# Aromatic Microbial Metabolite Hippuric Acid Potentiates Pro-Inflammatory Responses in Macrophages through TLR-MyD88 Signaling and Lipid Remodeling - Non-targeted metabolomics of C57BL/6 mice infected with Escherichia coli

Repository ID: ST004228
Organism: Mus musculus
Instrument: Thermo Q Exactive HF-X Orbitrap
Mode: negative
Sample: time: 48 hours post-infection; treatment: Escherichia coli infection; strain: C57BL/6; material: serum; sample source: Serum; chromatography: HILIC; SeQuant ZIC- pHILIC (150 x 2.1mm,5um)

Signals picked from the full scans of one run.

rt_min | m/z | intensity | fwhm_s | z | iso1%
3.75 | 179.0562 | 3.1e6 | 11 | - | -
3.75 | 89.2696 | 2.9e6 | 12 | - | -
3.75 | 196.0285 | 1.0e6 | 12 | - | -
3.77 | 88.7802 | 2.6e6 | 12 | - | -
3.81 | 71.0138 | 1.8e6 | 21 | - | -
3.81 | 316.1210 | 5.3e5 | 6 | - | -
3.83 | 135.0451 | 4.4e5 | 12 | - | -
3.87 | 130.0509 | 1.6e6 | 16 | - | -
3.87 | 115.0208 | 1.0e6 | 18 | - | -
3.87 | 421.6988 | 6.8e5 | 18 | - | -
3.87 | 249.0631 | 6.3e5 | 13 | - | -
3.87 | 213.0155 | 5.3e5 | 99 | - | -
3.87 | 289.0374 | 3.4e5 | 7 | - | -
3.88 | 182.0541 | 1.1e6 | 9 | - | -
3.88 | 270.9757 | 4.9e5 | 18 | - | -
3.88 | 279.0683 | 4.1e5 | 9 | - | -
3.90 | 89.0312 | 3.3e6 | 6 | - | -
3.90 | 103.0480 | 5.7e5 | 3 | - | -
3.90 | 147.0662 | 4.5e5 | 4 | - | -
3.92 | 221.0124 | 3.2e6 | 11 | - | -
3.92 | 201.0647 | 2.6e5 | 6 | - | -
3.92 | 166.0512 | 2.3e5 | 8 | - | -
3.94 | 103.0405 | 3.0e6 | 7 | - | -
3.94 | 73.0295 | 2.5e6 | 24 | - | -
3.94 | 421.1972 | 1.6e6 | 20 | - | -
3.94 | 167.0350 | 3.9e5 | 9 | - | -
3.94 | 134.0472 | 3.8e5 | 19 | - | -
3.94 | 102.7362 | 2.7e5 | 9 | - | -
3.94 | 612.8338 | 2.4e5 | 17 | - | -
3.96 | 231.0683 | 3.5e5 | 17 | - | -
3.96 | 301.2175 | 3.0e5 | 12 | - | -
3.96 | 210.0444 | 2.2e5 | 8 | - | -
3.98 | 89.0309 | 2.7e6 | 10 | - | -
3.98 | 197.0316 | 8.3e5 | 9 | - | -
4.00 | 217.0526 | 1.6e6 | 19 | - | -
4.00 | 89.0404 | 4.8e5 | 15 | - | -
4.00 | 172.9579 | 3.9e5 | 16 | - | -
4.00 | 417.1172 | 2.1e5 | 19 | - | -
4.02 | 215.0734 | 3.8e5 | 21 | - | -
4.02 | 436.2552 | 3.0e5 | 30 | - | -
